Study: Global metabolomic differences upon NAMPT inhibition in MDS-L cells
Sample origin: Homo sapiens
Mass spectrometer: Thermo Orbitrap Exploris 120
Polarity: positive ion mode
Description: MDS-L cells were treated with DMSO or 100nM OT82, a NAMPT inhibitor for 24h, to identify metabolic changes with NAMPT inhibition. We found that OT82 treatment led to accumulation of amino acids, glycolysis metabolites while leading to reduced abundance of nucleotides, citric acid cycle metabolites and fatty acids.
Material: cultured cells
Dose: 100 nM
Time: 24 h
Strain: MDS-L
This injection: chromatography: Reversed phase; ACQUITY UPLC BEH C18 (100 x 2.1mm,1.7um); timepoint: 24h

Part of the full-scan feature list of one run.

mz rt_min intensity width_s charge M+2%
163.133 1.93 5.7e5 2 1 -
112.018 1.93 4.9e6 14 - -
223.988 1.93 5.8e5 20 - -
110.522 1.94 1.2e6 19 - -
113.017 1.94 7.6e5 12 - -
274.274 1.96 7.0e6 1 1 1
183.078 1.96 1.5e6 2 1 -
335.106 1.97 6.1e6 2 1 4
160.043 1.97 4.0e6 2 1 4
230.248 1.97 3.0e6 1 1 -
176.071 1.97 2.7e6 2 1 -
357.088 1.97 2.2e6 2 1 4
290.269 1.97 1.3e6 2 1 -
215.530 1.97 8.3e5 2 2 -
236.043 1.97 7.9e5 2 2 -
139.988 1.97 6.7e5 12 - -
109.023 1.97 8.3e5 20 - -
131.534 1.98 1.1e6 12 - -
186.222 1.98 9.1e5 2 1 -
288.253 1.98 9.0e5 2 1 -
226.180 1.98 2.3e6 1 1 -
244.191 1.98 1.9e6 1 1 -
367.173 1.98 1.5e6 2 1 -
266.173 1.98 1.1e6 1 - -
425.215 1.98 9.4e5 20 1 -
272.258 1.98 8.4e5 1 1 -
427.267 1.98 2.0e6 2 1 3
288.290 2.00 6.1e5 2 1 -
703.575 2.01 3.2e6 12 1 -
399.764 2.01 5.4e5 12 - -
214.253 2.01 8.6e5 2 1 -
99.081 2.03 2.1e6 3 1 -
732.555 2.03 1.5e6 12 - -
343.787 2.03 6.2e5 11 - -
302.305 2.04 7.8e5 2 1 -
295.227 2.04 5.6e5 2 1 -
331.248 2.04 1.3e6 2 1 -
353.230 2.04 1.1e6 2 1 -
365.278 2.04 1.1e6 2 1 -
343.295 2.04 1.0e6 2 1 -
299.110 2.04 5.0e5 2 1 -
427.267 2.05 1.5e6 2 1 -
758.570 2.05 7.4e5 12 - -
760.586 2.05 5.3e5 13 - -
343.286 2.05 1.4e6 12 - -
725.558 2.05 6.4e5 12 1 9
733.558 2.05 6.4e5 13 - -
734.571 2.05 6.1e5 12 - -
782.570 2.05 4.9e5 12 1 -
261.110 2.07 5.1e5 2 1 -
250.178 2.09 4.4e6 2 1 1
228.196 2.09 3.9e6 2 1 -
213.146 2.09 3.1e6 2 1 -
304.300 2.10 8.8e7 2 1 2
479.225 2.10 4.9e5 2 1 -
163.112 2.10 1.5e6 2 1 3
113.071 2.11 6.3e5 1 - -
300.326 2.11 5.8e5 2 1 -
353.230 2.11 1.6e6 2 1 -
415.212 2.11 8.2e5 2 1 -
331.248 2.11 7.8e5 2 1 -
279.093 2.11 4.9e5 2 1 -
437.194 2.12 2.3e6 2 1 4
754.536 2.12 4.8e5 9 - -
226.952 2.13 1.1e6 6 1 -
423.236 2.13 1.0e6 2 1 -
279.157 2.13 5.5e5 2 1 -
90.977 2.13 4.9e5 4 - -
409.175 2.15 1.8e6 1 - -
158.154 2.15 2.9e6 2 1 -
387.193 2.15 9.4e5 1 1 -
432.238 2.16 5.8e7 2 1 4
458.254 2.16 3.1e6 2 1 -
295.118 2.16 1.0e6 2 1 -
119.086 2.16 8.5e5 2 1 -
135.080 2.16 5.6e5 2 - -
868.376 2.16 5.2e5 3 - -
415.212 2.16 9.1e7 2 1 4
437.194 2.16 4.5e7 3 1 4
851.398 2.16 1.5e7 2 1 15
846.443 2.16 1.4e7 2 1 15
531.274 2.16 2.9e6 1 1 8
281.138 2.16 2.5e6 2 1 -
255.582 2.16 2.4e6 2 2 -
442.171 2.16 2.0e6 2 2 -
397.201 2.16 1.2e6 2 1 -
488.301 2.16 8.0e5 2 1 7
494.254 2.16 7.3e5 2 1 -
649.274 2.16 6.7e5 1 2 -
299.149 2.16 5.5e5 2 1 -
235.069 2.17 1.7e6 2 2 -
119.084 2.17 9.6e5 1 1 -
276.096 2.17 7.0e5 3 2 -
460.270 2.17 3.5e7 3 1 5
867.372 2.17 1.2e6 2 - -
505.181 2.17 9.9e5 3 1 6
453.168 2.19 3.1e6 4 1 6
80.050 2.19 1.2e6 9 - -
146.980 2.19 8.1e5 15 1 -
113.071 2.20 2.5e6 1 - -
124.087 2.20 2.0e6 1 - -
83.060 2.20 1.6e6 1 - -
99.055 2.20 1.5e6 1 - -
746.536 2.20 1.3e6 1 1 16
179.107 2.20 8.4e5 2 1 -
400.342 2.20 4.9e5 2 1 -
91.054 2.20 1.7e6 3 1 -
332.331 2.21 3.3e8 3 1 3
182.985 2.24 2.3e6 9 1 -
111.020 2.24 1.6e6 8 - -
110.522 2.24 7.4e5 8 - -
307.188 2.25 3.0e6 2 1 -
113.071 2.25 7.2e5 2 - -
85.076 2.25 1.1e6 3 - -
83.060 2.25 8.7e5 1 - -
124.087 2.25 8.5e5 1 - -
99.055 2.25 6.0e5 1 - -
214.126 2.26 5.0e5 2 - -
195.102 2.26 4.1e6 2 1 -
167.070 2.26 9.7e5 2 1 -
83.060 2.27 6.9e5 1 - -
113.071 2.27 5.0e5 1 - -
369.352 2.28 9.7e5 11 - -
113.071 2.29 6.0e5 1 - -
407.183 2.31 5.3e5 1 1 -
478.236 2.31 5.1e5 1 - -
442.259 2.32 8.4e5 2 1 3
414.228 2.32 5.4e5 2 1 4
85.076 2.37 6.1e5 2 - -
335.219 2.37 1.5e6 2 1 2
395.363 2.38 1.5e6 2 1 3
417.345 2.38 6.9e5 2 1 5
399.251 2.39 1.3e6 1 1 3
421.233 2.39 9.9e5 1 1 -
85.076 2.43 1.1e6 3 - -
81.045 2.43 2.5e6 93 1 -
113.071 2.43 1.0e6 1 1 -
99.055 2.43 7.3e5 2 - -
83.060 2.43 5.6e5 2 - -
360.362 2.44 1.1e8 4 1 4
113.071 2.47 5.4e5 1 - -
113.071 2.48 6.4e5 1 - -
80.050 2.49 2.2e6 85 - -
85.076 2.57 5.3e5 3 - -
113.071 2.57 5.2e5 1 1 -
659.288 2.61 3.2e6 2 1 8
682.364 2.61 2.1e6 2 1 8
637.306 2.61 1.3e6 2 1 7
654.333 2.62 2.6e6 2 1 8
512.416 2.63 7.6e5 2 1 5
468.390 2.64 9.6e5 2 1 5
473.345 2.64 8.9e5 2 1 5
548.301 2.65 5.8e5 2 1 8
576.332 2.65 2.1e6 2 1 8
429.319 2.65 1.6e6 2 1 4
553.257 2.65 1.2e6 2 1 7
424.363 2.65 6.8e5 3 1 3
385.293 2.66 1.2e6 3 1 3
380.337 2.66 6.2e5 3 1 3
341.266 2.66 8.4e5 3 1 2
482.405 2.79 6.3e5 4 - -
487.361 2.79 5.9e5 4 1 5
526.432 2.79 5.0e5 3 1 -
438.379 2.79 5.9e5 4 1 4
443.335 2.80 1.3e6 4 1 -
399.308 2.80 1.3e6 4 - -
394.353 2.80 7.4e5 4 1 -
355.282 2.82 1.3e6 4 1 3
559.132 2.84 5.7e5 2 1 24
388.394 2.86 8.3e5 5 1 4
85.076 3.04 5.2e5 3 - -
113.071 3.04 5.0e5 3 1 -
99.055 3.24 6.8e5 2 1 -
113.071 3.24 5.8e5 3 - -
85.076 3.44 4.9e5 3 - -
643.293 3.46 1.5e6 2 1 7
666.369 3.46 9.2e5 3 1 9
99.055 3.53 6.5e5 1 - -
85.076 3.56 6.6e5 1 - -
539.163 3.58 1.1e6 8 - -
85.076 3.60 6.1e5 2 - -
536.166 3.61 1.1e7 9 1 33
541.121 3.61 1.3e6 8 1 24
564.197 3.61 1.0e6 9 1 25
85.076 3.62 7.6e5 1 - -
85.076 3.70 6.0e5 2 - -
85.076 3.75 8.8e5 3 - -
99.055 3.75 6.1e5 2 - -
83.061 3.75 5.5e5 2 - -
413.266 3.75 2.8e6 3 1 4
113.071 3.76 6.1e5 4 - -
226.951 3.77 1.4e7 3 1 1
362.926 3.77 4.3e6 2 1 2
158.964 3.77 2.9e6 3 1 -
425.215 3.77 1.8e6 3 1 4
294.939 3.77 1.8e6 3 1 1
540.890 3.77 4.9e5 2 1 -
90.977 3.77 5.3e6 2 - -
430.914 3.77 4.9e6 2 1 2
498.901 3.77 3.0e6 2 1 3
